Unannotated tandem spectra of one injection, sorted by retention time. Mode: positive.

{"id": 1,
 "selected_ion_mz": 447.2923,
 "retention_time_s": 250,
 "mz_array": [447.2927, 430.3217, 429.3111, 429.1156, 428.3129, 413.2734, 380.8503, 293.2167, 287.1017, 285.7316, 271.2008, 237.0736, 213.9904, 161.1307, 157.0703, 151.1101, 143.0111, 128.0696, 128.0311, 114.0662, 99.0824, 86.0981],
 "intensity_array": [100, 6, 10, 4, 39, 3, 2, 6, 3, 2, 3, 3, 2, 3, 2, 2, 3, 7, 3, 2, 3, 4]}

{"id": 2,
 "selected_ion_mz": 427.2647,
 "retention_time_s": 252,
 "mz_array": [427.2636, 425.2884, 425.2238, 425.1774, 424.2848, 423.8536, 407.2815, 406.2681, 403.1934, 379.1321, 305.1867, 297.0990, 232.0965, 215.1320, 194.0734, 175.1337, 160.0762, 159.1213, 118.0938, 117.0870, 112.0793, 108.0001],
 "intensity_array": [100, 52, 8, 15, 15, 4, 5, 10, 5, 5, 5, 4, 4, 6, 5, 6, 4, 6, 6, 9, 4, 4]}

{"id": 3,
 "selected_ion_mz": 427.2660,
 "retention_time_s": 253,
 "mz_array": [427.2637, 425.6935, 425.2859, 425.2240, 425.1782, 424.3178, 424.2914, 415.6514, 411.3146, 407.2816, 399.7281, 393.2858, 389.2314, 329.1911, 308.1968, 287.1302, 262.9897, 215.1218, 210.0923, 132.0824, 117.0902, 113.0703],
 "intensity_array": [100, 5, 32, 8, 20, 9, 14, 6, 8, 10, 6, 6, 5, 6, 7, 6, 7, 6, 4, 6, 11, 5]}

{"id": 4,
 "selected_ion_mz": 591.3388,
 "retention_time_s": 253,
 "mz_array": [591.3353, 589.3326, 589.2449, 545.2072, 537.2593, 455.1414, 433.0874, 429.6981, 413.2445, 404.1893, 393.2056, 345.1809, 312.0470, 236.0399, 199.1365, 195.0809, 155.0981, 151.0779, 133.0845, 126.0893, 124.0768, 102.0658],
 "intensity_array": [100, 11, 10, 10, 14, 9, 8, 10, 13, 8, 10, 17, 10, 10, 9, 9, 11, 9, 15, 9, 9, 17]}

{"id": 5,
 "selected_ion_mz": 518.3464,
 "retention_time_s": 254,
 "mz_array": [518.3495, 512.2916, 503.1557, 499.3242, 474.0229, 473.3324, 472.3388, 457.1699, 454.3331, 432.1882, 364.1094, 361.7555, 351.2204, 348.1206, 328.2270, 299.1151, 243.1037, 216.1539, 210.1016, 184.1138, 144.0831, 90.0615],
 "intensity_array": [100, 14, 10, 10, 10, 14, 35, 17, 11, 10, 12, 10, 10, 10, 10, 11, 10, 12, 11, 13, 13, 10]}

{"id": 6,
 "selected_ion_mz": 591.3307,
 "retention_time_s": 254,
 "mz_array": [591.3300, 589.3271, 589.2834, 587.3134, 576.3491, 528.7664, 527.1997, 466.2356, 464.2096, 449.2600, 423.1453, 407.1986, 402.2441, 380.1314, 344.3127, 302.1614, 299.1382, 199.1306, 180.1047, 173.0833, 133.0837, 117.9940],
 "intensity_array": [100, 17, 18, 10, 10, 9, 18, 34, 9, 10, 9, 9, 14, 9, 13, 9, 15, 37, 10, 9, 18, 11]}

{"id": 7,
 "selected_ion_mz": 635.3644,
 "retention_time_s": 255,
 "mz_array": [635.3550, 633.3982, 633.3305, 633.2742, 633.2364, 588.2766, 500.9868, 489.7647, 425.0585, 369.2381, 347.1536, 331.1696, 321.1698, 301.1551, 252.1282, 243.1527, 209.1307, 182.0826, 137.0605, 133.0854, 87.0457, 87.0197],
 "intensity_array": [100, 9, 9, 9, 9, 9, 8, 11, 10, 8, 8, 18, 8, 12, 10, 9, 10, 8, 8, 14, 11, 8]}

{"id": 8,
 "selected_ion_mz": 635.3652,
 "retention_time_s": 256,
 "mz_array": [635.3636, 633.3998, 633.3376, 633.2866, 632.4302, 577.3069, 567.3384, 547.8577, 531.2734, 527.1888, 525.2014, 473.8091, 428.2091, 331.1961, 313.1145, 299.0614, 254.1494, 239.1446, 199.1361, 133.0860, 124.0812, 92.0596],
 "intensity_array": [100, 14, 20, 18, 22, 13, 10, 13, 12, 12, 17, 12, 12, 11, 15, 11, 12, 12, 21, 11, 10, 10]}

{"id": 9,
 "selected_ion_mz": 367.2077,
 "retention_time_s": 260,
 "mz_array": [367.2063, 365.2451, 365.2033, 360.0927, 348.2064, 337.1747, 280.0464, 247.0329, 243.1351, 237.0816, 236.0356, 205.1215, 205.0826, 182.0476, 173.1371, 155.0812, 133.1100, 131.0487, 125.0573, 125.0226, 121.0633, 86.0941],
 "intensity_array": [100, 9, 18, 9, 10, 11, 8, 9, 9, 8, 16, 8, 7, 9, 8, 10, 10, 7, 8, 10, 9, 8]}

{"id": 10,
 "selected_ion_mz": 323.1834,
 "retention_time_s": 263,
 "mz_array": [323.1848, 321.2354, 321.2053, 319.0583, 315.1361, 300.9486, 289.1856, 271.1136, 267.1087, 265.1094, 261.1028, 241.1053, 215.1069, 207.1044, 204.1339, 197.9622, 187.1410, 182.0868, 139.1175, 124.9912, 122.0947, 115.1129],
 "intensity_array": [100, 11, 10, 7, 8, 7, 6, 6, 5, 7, 6, 9, 6, 6, 6, 8, 9, 6, 9, 5, 9, 6]}

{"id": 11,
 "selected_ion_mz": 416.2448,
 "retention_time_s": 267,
 "mz_array": [416.2434, 414.3285, 414.2216, 414.1913, 343.2268, 289.1321, 288.1256, 281.1649, 271.1204, 270.1151, 256.1337, 243.1188, 242.1195, 230.1167, 224.1133, 216.1057, 213.1242, 196.1214, 175.0996, 158.0783, 133.1083, 86.9884],
 "intensity_array": [76, 19, 19, 14, 13, 28, 100, 11, 12, 22, 16, 33, 91, 27, 11, 25, 11, 18, 12, 11, 13, 13]}

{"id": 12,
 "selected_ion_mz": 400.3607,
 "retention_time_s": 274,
 "mz_array": [400.3556, 398.3416],
 "intensity_array": [15, 100]}

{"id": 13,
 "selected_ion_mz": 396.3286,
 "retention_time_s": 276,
 "mz_array": [396.3266, 394.2631, 392.8719, 389.1542, 377.2760, 364.1495, 359.2647, 342.1255, 330.2450, 315.1840, 290.9514, 288.1099, 270.2449, 259.1279, 257.1466, 201.0402, 158.0432, 157.0985, 135.0077, 119.0833, 107.0875, 84.0775],
 "intensity_array": [100, 6, 4, 3, 15, 4, 4, 4, 5, 3, 5, 4, 3, 4, 3, 4, 3, 5, 4, 3, 4, 4]}

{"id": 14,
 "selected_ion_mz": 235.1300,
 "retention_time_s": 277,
 "mz_array": [235.1278, 233.1237, 217.1559, 216.1163, 205.9987, 190.1107, 186.9747, 185.0616, 165.0680, 160.0806, 130.9787, 117.9948, 91.0537],
 "intensity_array": [100, 5, 10, 8, 6, 12, 6, 14, 7, 9, 8, 8, 6]}

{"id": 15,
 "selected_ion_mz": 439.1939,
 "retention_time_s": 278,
 "mz_array": [439.1972, 437.2978, 437.2508, 437.2275, 422.2313, 419.2805, 403.2590, 379.1695, 367.2549, 359.2582, 335.1226, 319.1562, 293.2209, 226.1675, 218.1169, 197.1943, 195.0939, 187.1098, 155.0074, 138.0928, 126.0906, 119.0443],
 "intensity_array": [100, 29, 25, 20, 20, 14, 9, 20, 9, 9, 9, 10, 9, 10, 11, 10, 9, 9, 9, 10, 8, 9]}

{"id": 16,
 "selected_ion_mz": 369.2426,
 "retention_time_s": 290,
 "mz_array": [369.2446, 367.2538, 351.2303, 343.2201, 327.2305, 324.2412, 323.2359, 305.2371, 296.1874, 294.1978, 269.1970, 237.1641, 213.1618, 209.1311, 199.1466, 159.1248, 150.1404, 147.1165, 147.0782, 134.0993, 97.0635, 79.0556],
 "intensity_array": [100, 7, 22, 4, 5, 11, 48, 4, 5, 5, 4, 4, 10, 10, 14, 4, 4, 6, 5, 6, 8, 4]}

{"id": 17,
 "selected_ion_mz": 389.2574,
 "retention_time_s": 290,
 "mz_array": [387.2519, 370.2464, 369.2417, 352.2345, 351.2313, 333.2193, 324.2388, 323.2354, 227.1402, 223.1476, 211.1476, 209.1321, 199.1466, 197.1314, 185.1341, 159.1178, 145.1017, 131.0849, 123.0785, 109.0636, 97.0637],
 "intensity_array": [69, 31, 100, 6, 27, 9, 9, 38, 4, 4, 5, 5, 8, 5, 5, 5, 7, 4, 8, 9, 16]}

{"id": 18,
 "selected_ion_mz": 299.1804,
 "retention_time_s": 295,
 "mz_array": [299.1818, 297.2404, 297.1181, 283.1784, 281.1500, 280.2422, 279.2206, 263.2338, 256.1080, 193.1602, 179.1493, 173.0929, 163.1423, 162.1330, 161.1331, 139.1104, 135.1166, 127.1133, 114.1280, 111.0805, 97.0634, 81.0711],
 "intensity_array": [100, 6, 5, 4, 4, 4, 5, 6, 5, 6, 7, 5, 4, 4, 6, 5, 5, 6, 4, 7, 9, 8]}

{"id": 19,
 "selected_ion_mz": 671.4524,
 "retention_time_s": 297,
 "mz_array": [669.3350, 414.2693, 413.2643, 393.2125, 283.1775, 282.1749, 281.1730, 263.1555],
 "intensity_array": [5, 25, 82, 6, 5, 18, 100, 5]}

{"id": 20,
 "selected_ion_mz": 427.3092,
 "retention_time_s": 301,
 "mz_array": [410.2806, 409.2784, 407.3268, 172.1399, 171.1367],
 "intensity_array": [4, 15, 4, 10, 100]}

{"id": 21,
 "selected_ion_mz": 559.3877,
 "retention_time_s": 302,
 "mz_array": [559.3862, 542.3599, 541.3586, 172.1404, 171.1375, 133.0853, 89.0592],
 "intensity_array": [10, 5, 20, 9, 100, 7, 5]}

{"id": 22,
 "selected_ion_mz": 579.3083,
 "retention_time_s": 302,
 "mz_array": [579.3151, 577.3406, 576.3466, 576.2344, 538.4868, 463.2160, 435.1841, 425.0730, 421.1761, 388.7022, 343.1245, 278.2235, 268.1449, 254.1395, 223.0866, 221.1412, 183.1141, 177.1096, 155.1065, 151.1131, 149.1263, 133.0854],
 "intensity_array": [100, 15, 8, 10, 9, 10, 10, 9, 8, 9, 10, 8, 10, 10, 9, 8, 8, 8, 8, 9, 9, 9]}

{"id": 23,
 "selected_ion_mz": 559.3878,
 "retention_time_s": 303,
 "mz_array": [559.3872, 542.3591, 541.3585, 172.1405, 171.1373, 133.0851, 89.0587],
 "intensity_array": [10, 5, 17, 11, 100, 4, 5]}

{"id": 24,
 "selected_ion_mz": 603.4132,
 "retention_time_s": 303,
 "mz_array": [603.4150, 586.3946, 585.3856, 172.1412, 171.1369, 133.0844, 89.0580],
 "intensity_array": [13, 5, 14, 10, 100, 8, 7]}

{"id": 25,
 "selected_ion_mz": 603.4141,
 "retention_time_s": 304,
 "mz_array": [603.4138, 586.3889, 585.3839, 172.1410, 171.1373, 133.0853, 89.0583],
 "intensity_array": [26, 6, 23, 10, 100, 9, 6]}

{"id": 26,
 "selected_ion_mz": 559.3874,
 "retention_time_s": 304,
 "mz_array": [559.3859, 542.3575, 541.3602, 172.1400, 171.1373, 133.0851],
 "intensity_array": [14, 5, 18, 11, 100, 7]}

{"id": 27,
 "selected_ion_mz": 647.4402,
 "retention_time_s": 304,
 "mz_array": [647.4421, 630.4154, 629.4111, 172.1412, 171.1374, 133.0849, 89.0592],
 "intensity_array": [21, 5, 13, 10, 100, 6, 5]}

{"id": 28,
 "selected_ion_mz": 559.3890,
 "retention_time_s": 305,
 "mz_array": [559.3862, 542.3570, 541.3584, 172.1403, 171.1370],
 "intensity_array": [13, 6, 16, 14, 100]}

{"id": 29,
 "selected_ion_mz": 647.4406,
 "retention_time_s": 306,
 "mz_array": [647.4399, 630.4158, 629.4108, 172.1411, 171.1371, 89.0583],
 "intensity_array": [19, 5, 10, 8, 100, 8]}

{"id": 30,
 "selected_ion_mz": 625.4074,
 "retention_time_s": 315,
 "mz_array": [623.0325, 622.0285, 540.0057, 412.2543, 411.2500, 245.9367],
 "intensity_array": [28, 100, 7, 11, 41, 5]}

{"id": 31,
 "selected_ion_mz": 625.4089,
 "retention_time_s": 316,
 "mz_array": [623.0319, 622.0295, 540.0065, 412.2547, 411.2501],
 "intensity_array": [25, 100, 7, 6, 28]}

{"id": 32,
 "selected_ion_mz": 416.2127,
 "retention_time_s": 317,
 "mz_array": [135.0798, 120.0887, 119.0844],
 "intensity_array": [16, 12, 100]}

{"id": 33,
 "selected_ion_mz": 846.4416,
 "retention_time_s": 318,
 "mz_array": [843.3991, 718.7721, 685.8716, 455.3101, 438.1966, 437.1947, 433.2362, 432.2426, 417.1892, 416.2163, 416.1772, 415.2129, 357.1494, 316.1353, 289.1272, 282.1485, 169.0006, 135.0793, 133.0853, 133.0626, 120.0889, 119.0837],
 "intensity_array": [7, 8, 7, 8, 7, 51, 7, 23, 8, 39, 7, 100, 13, 6, 6, 10, 6, 36, 7, 13, 17, 49]}

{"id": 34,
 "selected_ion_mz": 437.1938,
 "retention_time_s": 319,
 "mz_array": [437.1960, 420.9831, 419.3353, 417.3112, 412.1228, 403.2766, 391.1472, 370.2862, 363.7214, 363.6910, 314.1529, 299.1087, 292.2332, 266.0885, 203.1794, 193.1178, 189.1632, 171.1000, 161.1282, 150.1374, 135.1161, 97.1023],
 "intensity_array": [100, 5, 4, 4, 9, 4, 5, 5, 4, 5, 4, 5, 5, 6, 7, 4, 10, 4, 4, 4, 7, 4]}

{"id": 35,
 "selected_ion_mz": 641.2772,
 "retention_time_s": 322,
 "mz_array": [641.2800, 639.2935, 638.3730, 582.2618, 581.2556, 580.2733, 579.2717, 521.2409, 520.2556, 519.2684, 438.2654, 401.1892, 399.2194, 389.1870, 338.8752, 323.2593, 315.1968, 259.1655, 199.1483, 185.1534, 163.1521, 117.0678],
 "intensity_array": [100, 59, 7, 7, 18, 7, 14, 6, 8, 9, 7, 6, 6, 6, 6, 14, 6, 11, 23, 9, 6, 6]}

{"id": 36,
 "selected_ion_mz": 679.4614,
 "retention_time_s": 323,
 "mz_array": [679.4631, 677.4105, 676.3152, 654.2927, 641.3750, 523.9932, 437.0184, 371.1630, 357.1470, 353.1751, 341.9300, 335.1631, 274.1857, 257.1906, 239.0725, 231.1725, 216.0724, 215.1780, 200.1581, 199.1282, 161.0415, 133.0885],
 "intensity_array": [100, 5, 3, 2, 2, 2, 2, 3, 3, 2, 2, 4, 2, 3, 2, 2, 3, 2, 3, 3, 2, 3]}

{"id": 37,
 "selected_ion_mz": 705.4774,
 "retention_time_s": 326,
 "mz_array": [375.2839, 358.2817, 357.2782, 247.1684, 215.1804, 133.0969],
 "intensity_array": [13, 30, 100, 4, 6, 5]}

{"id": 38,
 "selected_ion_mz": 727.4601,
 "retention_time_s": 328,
 "mz_array": [725.3273, 724.3331, 668.3048, 456.3026, 434.2963, 433.2891, 417.2908, 416.2845, 415.2827, 413.2602, 358.2827, 357.2758, 337.2405, 335.2146, 335.1605],
 "intensity_array": [7, 8, 4, 4, 5, 9, 7, 15, 100, 4, 5, 7, 6, 5, 4]}

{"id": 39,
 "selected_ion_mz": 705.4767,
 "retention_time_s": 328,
 "mz_array": [375.2870, 373.2716, 358.2817, 357.2791, 355.2627, 339.2667, 321.2553, 301.2217, 275.1962, 263.1987, 215.1734, 195.1385, 135.1143],
 "intensity_array": [10, 8, 27, 100, 5, 10, 4, 7, 6, 4, 5, 7, 5]}

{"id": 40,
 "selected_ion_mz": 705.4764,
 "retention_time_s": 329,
 "mz_array": [375.2863, 373.2720, 358.2838, 357.2797, 355.2619, 345.2147, 339.2697, 247.1695, 221.1569, 195.1400, 187.1442],
 "intensity_array": [11, 6, 21, 100, 8, 5, 9, 7, 5, 5, 5]}

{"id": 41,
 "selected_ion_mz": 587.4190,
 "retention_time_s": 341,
 "mz_array": [587.4194, 570.3937, 569.3887, 200.1720, 199.1686, 133.0842, 89.0586],
 "intensity_array": [22, 8, 23, 13, 100, 6, 4]}

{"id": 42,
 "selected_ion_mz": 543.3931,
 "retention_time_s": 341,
 "mz_array": [543.3922, 526.3687, 525.3648, 200.1718, 199.1691, 133.0848, 89.0586],
 "intensity_array": [8, 6, 18, 16, 100, 5, 4]}

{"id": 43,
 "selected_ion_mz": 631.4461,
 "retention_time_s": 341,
 "mz_array": [631.4470, 614.4215, 613.4151, 200.1712, 199.1686, 133.0846, 89.0587],
 "intensity_array": [16, 5, 12, 11, 100, 6, 6]}

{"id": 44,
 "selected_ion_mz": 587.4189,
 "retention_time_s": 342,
 "mz_array": [587.4177, 569.3903, 200.1710, 199.1688, 133.0853, 89.0584],
 "intensity_array": [12, 15, 13, 100, 6, 5]}

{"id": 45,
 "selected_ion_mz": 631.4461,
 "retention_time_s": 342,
 "mz_array": [631.4451, 614.4218, 613.4172, 200.1726, 199.1686, 133.0850, 89.0582],
 "intensity_array": [18, 5, 13, 12, 100, 5, 8]}

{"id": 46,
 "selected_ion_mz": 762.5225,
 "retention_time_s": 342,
 "mz_array": [762.5232, 746.4983, 745.4913, 200.1711, 199.1688, 133.0862, 89.0590],
 "intensity_array": [67, 4, 6, 16, 100, 9, 9]}

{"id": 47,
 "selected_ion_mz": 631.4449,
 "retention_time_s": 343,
 "mz_array": [631.4468, 613.4160, 200.1718, 199.1685, 133.0854, 89.0583],
 "intensity_array": [15, 13, 13, 100, 5, 5]}

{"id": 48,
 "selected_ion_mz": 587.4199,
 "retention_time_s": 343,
 "mz_array": [587.4212, 570.3898, 569.3904, 200.1720, 199.1684, 133.0857, 89.0587],
 "intensity_array": [13, 5, 15, 14, 100, 5, 5]}

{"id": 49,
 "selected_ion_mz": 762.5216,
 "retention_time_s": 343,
 "mz_array": [762.5233, 745.4943, 200.1708, 199.1695, 133.0852, 89.0581],
 "intensity_array": [72, 4, 10, 100, 16, 5]}

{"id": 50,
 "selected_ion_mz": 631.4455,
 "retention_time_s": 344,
 "mz_array": [631.4454, 614.4202, 613.4149, 200.1723, 199.1689, 133.0868, 89.0593],
 "intensity_array": [17, 6, 11, 12, 100, 5, 6]}

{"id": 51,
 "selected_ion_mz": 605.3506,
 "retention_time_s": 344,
 "mz_array": [605.3558, 603.4107, 603.3317, 602.4056, 594.6409, 547.3457, 470.3318, 436.6844, 419.1886, 408.1888, 399.1044, 357.2234, 268.0616, 237.0763, 207.0623, 201.1343, 193.0557, 163.0363, 147.1163, 135.0415, 125.0797, 89.0618],
 "intensity_array": [100, 10, 4, 3, 4, 6, 3, 4, 3, 3, 4, 3, 4, 6, 11, 4, 4, 10, 4, 3, 3, 3]}

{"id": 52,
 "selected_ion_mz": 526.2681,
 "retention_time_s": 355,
 "mz_array": [526.2712, 524.2943, 524.2565, 523.2875, 511.3857, 466.2466, 465.2472, 463.2816, 406.2269, 405.2277, 346.2139, 345.2029, 285.1844, 203.1752, 175.1418, 147.1145, 135.1147, 133.0983, 119.0842, 105.0708, 91.0517, 89.0573],
 "intensity_array": [89, 20, 8, 37, 17, 24, 100, 10, 20, 54, 10, 54, 33, 35, 11, 28, 10, 12, 17, 8, 8, 8]}

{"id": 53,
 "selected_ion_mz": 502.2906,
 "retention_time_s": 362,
 "mz_array": [502.2935, 499.3661, 499.2767, 483.2894, 460.2469, 459.2436, 456.2307, 451.2073, 441.2914, 441.2273, 433.1941, 415.1876, 354.2531, 340.2886, 339.2920, 339.1407, 268.8922, 170.0157, 161.1306, 129.0747, 123.1145, 81.0701],
 "intensity_array": [100, 9, 12, 6, 23, 65, 6, 8, 6, 17, 6, 9, 6, 15, 21, 8, 6, 6, 9, 6, 10, 7]}

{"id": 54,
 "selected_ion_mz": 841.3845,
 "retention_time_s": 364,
 "mz_array": [841.3868, 839.4075, 838.4339, 837.4875, 790.4968, 782.3694, 781.3667, 779.4065, 722.3470, 721.3404, 661.3092, 606.8517, 601.2995, 599.3098, 502.2878, 481.2597, 479.2553, 459.2454, 339.2275, 297.2188, 280.2072, 279.2107],
 "intensity_array": [100, 34, 4, 3, 4, 8, 21, 5, 4, 8, 5, 4, 8, 5, 24, 5, 4, 11, 7, 3, 4, 8]}

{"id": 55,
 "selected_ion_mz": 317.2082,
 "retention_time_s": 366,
 "mz_array": [317.2081, 313.8408, 303.6812, 298.2422, 297.1412, 274.2255, 271.1267, 269.2436, 254.2591, 254.2400, 241.2436, 207.1161, 179.1738, 179.1375, 178.0740, 122.0799, 95.0465, 85.0979],
 "intensity_array": [100, 6, 12, 6, 6, 6, 9, 14, 6, 5, 11, 6, 8, 8, 6, 7, 5, 7]}

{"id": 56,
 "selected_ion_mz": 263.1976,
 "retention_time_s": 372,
 "mz_array": [263.1964, 245.2272, 221.1886, 220.1423, 203.1777, 167.1409, 149.1353, 135.1071, 123.1206, 121.0992, 109.0976, 81.0675],
 "intensity_array": [100, 15, 6, 8, 5, 4, 8, 6, 6, 6, 4, 6]}

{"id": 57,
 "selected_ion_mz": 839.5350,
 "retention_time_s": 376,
 "mz_array": [839.5361, 838.0067, 837.5062, 836.5798, 836.0287, 835.5844, 835.0232, 639.3572, 228.2033, 227.1998, 221.1375, 177.1112, 133.0846, 89.0596],
 "intensity_array": [100, 5, 7, 4, 2, 6, 1, 1, 4, 7, 1, 1, 2, 1]}

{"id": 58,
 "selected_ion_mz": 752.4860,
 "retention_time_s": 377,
 "mz_array": [752.4861, 750.4547, 749.9501, 749.4513, 551.3030, 228.2037, 227.1994, 221.1366, 177.1094, 133.0848, 89.0584],
 "intensity_array": [100, 5, 10, 11, 3, 2, 2, 1, 1, 2, 3]}

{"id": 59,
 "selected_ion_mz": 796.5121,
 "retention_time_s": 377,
 "mz_array": [796.5129, 794.9801, 794.4816, 793.9811, 793.4811, 792.5585, 595.3330, 228.2030, 227.2001, 133.0861],
 "intensity_array": [100, 1, 4, 7, 8, 3, 2, 2, 3, 2]}

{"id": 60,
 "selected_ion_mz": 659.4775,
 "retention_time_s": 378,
 "mz_array": [659.4769, 641.4468, 228.2030, 227.2000, 133.0846, 89.0588],
 "intensity_array": [19, 11, 14, 100, 6, 5]}

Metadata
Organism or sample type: Homo sapiens
Acquired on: maXis impact HD
Preparation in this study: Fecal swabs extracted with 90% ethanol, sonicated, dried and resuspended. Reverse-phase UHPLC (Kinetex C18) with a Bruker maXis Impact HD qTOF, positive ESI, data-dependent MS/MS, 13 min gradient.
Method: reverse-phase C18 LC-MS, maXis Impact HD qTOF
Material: stool (fecal swab)
Extract: 90% ethanol-water
Project: American Gut Phase 1 - Metabolomics
Tags: human, stool, fecal, metabolome
